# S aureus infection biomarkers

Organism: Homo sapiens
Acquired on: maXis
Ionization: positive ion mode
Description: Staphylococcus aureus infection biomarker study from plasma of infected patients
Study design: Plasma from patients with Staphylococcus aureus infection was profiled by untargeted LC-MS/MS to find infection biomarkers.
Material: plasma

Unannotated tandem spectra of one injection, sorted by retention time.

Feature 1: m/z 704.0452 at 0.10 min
#Mass | intensity
602.0189 | 4.5
643.9506 | 13.4
644.0117 | 100.0
645.0142 | 17.4

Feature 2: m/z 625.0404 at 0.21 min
#Mass | intensity
331.9524 | 3.7
393.9691 | 6.2
455.9856 | 3.9
475.9919 | 5.2
477.9875 | 8.6
540.0054 | 21.4
541.0089 | 6.8
558.0156 | 6.4
622.0289 | 100.0
623.0332 | 37.4

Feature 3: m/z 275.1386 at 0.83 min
#Mass | intensity
126.0906 | 76.8
132.0493 | 9.9
160.0273 | 9.5
178.0385 | 8.9
190.0859 | 78.2
199.0916 | 57.3
209.0596 | 26.0
227.0698 | 46.6
245.0802 | 100.0
246.0836 | 9.8

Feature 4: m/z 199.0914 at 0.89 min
#Mass | intensity
126.0922 | 40.9
139.9801 | 14.1
157.9891 | 55.0
160.0279 | 7.4
171.9679 | 6.5
174.0079 | 7.2
176.0000 | 100.0
177.0005 | 7.3
178.0374 | 7.3
182.0257 | 7.6

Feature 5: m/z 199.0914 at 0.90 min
#Mass | intensity
124.0756 | 8.5
126.0901 | 46.6
127.0947 | 6.8
139.9750 | 7.7
141.9974 | 6.9
157.9890 | 30.3
160.0255 | 12.1
174.0069 | 8.0
175.9992 | 100.0
182.0251 | 13.5

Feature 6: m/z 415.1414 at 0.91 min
#Mass | intensity
209.0586 | 12.0
220.0864 | 3.7
227.0696 | 34.6
245.0397 | 4.9
245.0800 | 100.0
246.0829 | 12.2
263.0464 | 14.1
263.0898 | 5.3
361.1549 | 4.4
379.1651 | 11.9

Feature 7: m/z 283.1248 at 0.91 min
#Mass | intensity
126.0911 | 100.0
127.0951 | 6.9
157.9913 | 21.7
173.9881 | 5.3
175.9989 | 44.2
182.0258 | 15.2
185.9856 | 5.0
198.0700 | 13.6
202.9882 | 7.1
243.0434 | 17.8

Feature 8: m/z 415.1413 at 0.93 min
#Mass | intensity
178.0392 | 6.1
209.0603 | 15.3
227.0699 | 28.5
245.0366 | 4.7
245.0803 | 100.0
246.0818 | 6.7
263.0431 | 9.3
263.0930 | 7.4
265.0455 | 4.7
379.1630 | 7.4

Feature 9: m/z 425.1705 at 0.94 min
#Mass | intensity
193.0948 | 15.5
202.0766 | 6.6
209.0576 | 14.5
227.0715 | 29.8
228.0704 | 5.2
245.0787 | 100.0
246.0854 | 19.8
273.0755 | 16.6
274.0836 | 7.0
379.1628 | 7.3

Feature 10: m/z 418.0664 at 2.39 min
#Mass | intensity
173.9912 | 2.4
256.0149 | 100.0
257.0175 | 14.6
258.0103 | 49.8
259.0170 | 5.5
271.0597 | 2.4

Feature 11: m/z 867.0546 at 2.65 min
#Mass | intensity
256.9497 | 3.8
256.9986 | 100.0
258.0030 | 15.9
258.9509 | 3.2
258.9953 | 67.3
259.9940 | 6.6
260.9945 | 7.7
433.0317 | 13.6
435.0323 | 6.2

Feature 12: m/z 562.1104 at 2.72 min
#Mass | intensity
135.0545 | 54.3
136.0745 | 8.7
165.0120 | 16.4
204.0625 | 8.7
205.0718 | 41.7
222.0709 | 16.9
234.0211 | 18.0
252.0294 | 100.0
253.0337 | 12.0
311.0867 | 22.7

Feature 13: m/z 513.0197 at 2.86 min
#Mass | intensity
256.0138 | 100.0
257.0164 | 11.6
258.0113 | 62.4
259.0128 | 6.6
260.0088 | 6.4

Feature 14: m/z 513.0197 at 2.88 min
#Mass | intensity
256.0146 | 100.0
257.0175 | 11.0
258.0120 | 63.4
259.0143 | 6.0
260.0095 | 6.0

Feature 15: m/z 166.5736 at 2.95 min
#Mass | intensity
116.0495 | 33.5
128.0508 | 39.6
132.0238 | 27.5
134.0615 | 39.4
135.0486 | 58.4
136.0557 | 87.6
148.0555 | 100.0
155.0584 | 70.8
161.0294 | 32.0
163.0675 | 37.1

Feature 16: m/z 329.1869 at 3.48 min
#Mass | intensity
204.0765 | 19.8
205.0754 | 13.1
217.0748 | 12.9
229.0759 | 12.9
231.0556 | 100.0
231.0983 | 12.6
245.1059 | 65.4
249.0671 | 27.2
288.1417 | 24.5
314.1306 | 42.9

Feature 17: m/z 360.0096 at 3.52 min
#Mass | intensity
145.0181 | 25.5
163.0292 | 30.3
174.0701 | 23.2
181.0362 | 46.3
202.1110 | 28.5
207.0524 | 83.2
233.0679 | 72.9
251.0777 | 100.0
277.0973 | 81.7
321.1271 | 37.3

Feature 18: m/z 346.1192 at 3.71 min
#Mass | intensity
217.0426 | 29.3
234.0464 | 8.7
235.0531 | 19.8
236.0541 | 9.2
273.1636 | 8.7
287.0701 | 31.2
305.0778 | 9.4
328.1080 | 47.4
329.1111 | 12.3
346.1170 | 100.0

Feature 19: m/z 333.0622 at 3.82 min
#Mass | intensity
213.1011 | 22.6
226.0733 | 36.5
227.0770 | 16.9
227.1176 | 15.1
240.0918 | 23.1
241.0955 | 100.0
242.0989 | 17.3
245.1120 | 16.7
255.1129 | 23.5
283.1081 | 21.4

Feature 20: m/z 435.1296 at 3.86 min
#Mass | intensity
93.0685 | 4.9
121.0406 | 5.0
121.0630 | 38.0
137.0578 | 13.4
149.0592 | 100.0
150.0620 | 13.1
165.0535 | 31.4
213.0897 | 14.4
241.0880 | 9.5
259.0959 | 19.7

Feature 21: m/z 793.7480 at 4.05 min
#Mass | intensity
183.1479 | 47.5
211.1454 | 45.0
213.0860 | 100.0
231.0624 | 15.8
284.1219 | 53.4
328.1157 | 14.1
339.2055 | 49.9
443.1350 | 22.7
514.1750 | 22.0
764.4313 | 15.9

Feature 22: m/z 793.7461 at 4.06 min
#Mass | intensity
183.1504 | 24.3
185.0873 | 19.6
197.1263 | 14.7
211.1412 | 16.4
213.0856 | 100.0
284.1236 | 40.4
298.1767 | 12.9
339.2010 | 39.4
443.1392 | 18.0
514.1793 | 22.6

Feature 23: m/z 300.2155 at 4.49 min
#Mass | intensity
100.0750 | 17.7
101.0810 | 5.6
102.0899 | 5.3
110.0680 | 5.0
128.0701 | 100.0
142.0847 | 35.9
188.0942 | 15.2
211.1170 | 6.7
225.1022 | 6.0

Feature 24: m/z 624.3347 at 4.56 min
#Mass | intensity
393.9705 | 3.3
413.9771 | 2.2
415.9713 | 2.4
455.9882 | 3.0
475.9916 | 3.5
477.9873 | 4.8
540.0067 | 14.9
558.0162 | 4.1
622.0284 | 100.0

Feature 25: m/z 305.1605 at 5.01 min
#Mass | intensity
111.0085 | 29.9
112.0125 | 3.9
115.0023 | 5.1
129.0179 | 63.5
130.0232 | 3.6
139.0018 | 100.0
140.0066 | 8.5
147.0287 | 6.1
157.0111 | 20.7
247.0845 | 3.1

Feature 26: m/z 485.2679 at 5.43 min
#Mass | intensity
103.0407 | 10.0
145.1026 | 5.5
159.1163 | 5.5
162.1132 | 100.0
163.1163 | 11.0
245.0806 | 9.2
324.1646 | 11.4
326.1534 | 5.3
342.1783 | 5.8
426.2001 | 11.9

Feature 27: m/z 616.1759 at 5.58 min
#Mass | intensity
498.1553 | 3.5
499.1613 | 1.7
543.1440 | 1.3
555.1686 | 3.2
556.1641 | 2.4
557.1634 | 50.7
558.1682 | 14.1
559.1700 | 5.1
614.1811 | 5.6
616.1769 | 100.0

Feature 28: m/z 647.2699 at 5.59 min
#Mass | intensity
190.0859 | 8.9
205.0939 | 8.8
255.1111 | 12.8
271.1085 | 8.9
299.1380 | 100.0
300.1440 | 20.7
301.1176 | 11.3
441.1601 | 12.4
443.1846 | 10.8
647.2713 | 18.8

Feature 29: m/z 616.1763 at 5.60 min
#Mass | intensity
498.1508 | 4.0
543.1402 | 1.3
555.1704 | 2.9
556.1726 | 1.8
557.1638 | 58.0
558.1656 | 20.8
559.1636 | 3.8
614.1791 | 6.0
616.1754 | 100.0

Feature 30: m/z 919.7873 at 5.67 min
#Mass | intensity
120.0837 | 52.2
129.1006 | 41.4
136.0753 | 32.7
167.0866 | 29.6
187.1100 | 100.0
188.1068 | 51.2
201.1270 | 35.0
215.1014 | 29.6
240.1367 | 28.3
789.9924 | 28.0
